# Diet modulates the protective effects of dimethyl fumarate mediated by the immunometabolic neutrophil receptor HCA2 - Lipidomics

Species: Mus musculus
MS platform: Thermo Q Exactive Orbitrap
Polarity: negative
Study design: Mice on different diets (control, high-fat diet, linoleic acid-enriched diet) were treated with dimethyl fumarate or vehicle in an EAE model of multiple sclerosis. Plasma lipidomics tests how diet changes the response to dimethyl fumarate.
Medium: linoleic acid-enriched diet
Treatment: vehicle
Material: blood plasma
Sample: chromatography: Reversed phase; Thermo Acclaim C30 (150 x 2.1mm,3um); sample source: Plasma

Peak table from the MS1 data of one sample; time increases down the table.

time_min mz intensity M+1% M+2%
15.10 848.580 6.3e5 55 -
15.10 1171.599 4.7e5 70 21
15.10 680.620 4.5e5 - -
15.10 769.623 3.9e5 - -
15.10 1618.325 3.9e5 111 -
15.10 1687.313 3.0e5 85 -
15.10 863.687 2.7e5 - -
15.10 1755.304 2.7e5 - -
15.10 913.668 2.5e5 - -
15.10 889.621 2.5e5 - -
15.10 1823.289 2.1e5 - -
15.10 1049.640 1.8e5 - -
15.10 1025.594 1.6e5 - -
15.10 981.654 1.4e5 - -
15.10 1919.246 1.4e5 85 -
15.10 1890.267 1.2e5 - -
15.10 823.631 1.2e5 - -
15.10 1161.570 1.1e5 - -
15.10 1120.598 1.1e5 - -
15.10 1188.586 9.6e4 - -
15.10 1093.581 9.3e4 - -
15.10 1987.246 7.4e4 132 -
15.10 1253.600 6.9e4 - -
15.10 1181.552 6.2e4 - -
15.15 996.615 6.7e5 55 19
15.15 1239.584 3.0e5 50 -
15.15 944.668 2.7e5 - -
15.15 916.568 2.6e5 43 -
15.15 1307.573 2.2e5 - -
15.15 1375.559 1.5e5 - -
15.15 838.598 1.3e5 - -
15.15 1117.626 1.3e5 - -
15.15 1443.546 1.1e5 - -
15.15 1045.577 1.1e5 - -
15.15 892.645 8.0e4 - -
15.21 868.689 1.1e6 58 -
15.21 936.612 7.7e5 - -
15.21 936.674 6.6e5 53 -
15.21 938.608 5.9e5 59 -
15.21 972.571 5.6e5 48 45
15.21 970.571 5.5e5 - -
15.21 1058.637 4.4e5 44 -
15.21 1064.602 4.0e5 60 -
15.21 1710.325 3.9e5 53 -
15.21 707.596 3.7e5 - -
15.21 896.683 3.1e5 - -
15.21 680.577 2.9e5 - -
15.21 931.702 2.9e5 46 -
15.21 908.596 2.8e5 - -
15.21 912.632 2.4e5 - -
15.21 976.584 2.3e5 72 45
15.21 1126.624 2.2e5 - -
15.21 1738.296 2.0e5 - -
15.21 1004.663 2.0e5 48 -
15.21 1913.279 1.5e5 - -
15.21 1943.264 1.2e5 - -
15.21 954.596 1.2e5 - -
15.21 901.601 7.6e4 - -
15.21 859.629 7.1e4 - -
15.21 1054.573 6.6e4 - -
15.26 772.588 6.1e5 37 -
15.26 1239.832 5.0e5 79 31
15.26 883.693 4.6e5 61 -
15.26 1132.589 2.7e5 62 -
15.26 1193.828 2.5e5 72 -
15.26 802.563 2.1e5 - -
15.26 1200.576 1.7e5 60 -
15.26 1268.564 1.4e5 71 -
15.26 1194.612 1.1e5 - -
15.26 1336.551 1.1e5 - -
15.26 768.556 9.9e4 - -
15.26 914.634 9.8e4 - -
15.26 734.499 9.5e4 38 -
15.26 746.572 9.1e4 - -
15.26 1044.574 8.4e4 - -
15.26 886.700 8.1e4 - -
15.32 994.730 1.0e5 - -
15.32 920.676 8.9e4 - -
15.37 1496.922 4.9e5 86 34
15.37 514.801 9.9e4 - -
15.37 526.817 5.2e4 - -
15.41 872.687 9.2e5 56 15
15.41 964.634 7.5e5 55 22
15.41 804.593 6.0e5 - -
15.41 1076.837 5.6e5 66 28
15.41 664.591 3.9e5 37 -
15.41 824.581 3.4e5 50 -
15.41 842.675 3.2e5 62 -
15.41 910.598 3.1e5 - -
15.41 618.585 2.9e5 - -
15.41 944.559 2.6e5 62 97
15.41 912.597 2.6e5 - -
15.41 1032.621 2.3e5 48 -
15.41 892.568 1.6e5 39 -
15.41 960.556 1.3e5 - -
15.41 1486.926 1.3e5 - -
15.41 978.647 1.1e5 61 -
15.41 950.568 1.1e5 - -
15.41 927.578 1.0e5 - -
15.41 883.584 9.4e4 - -
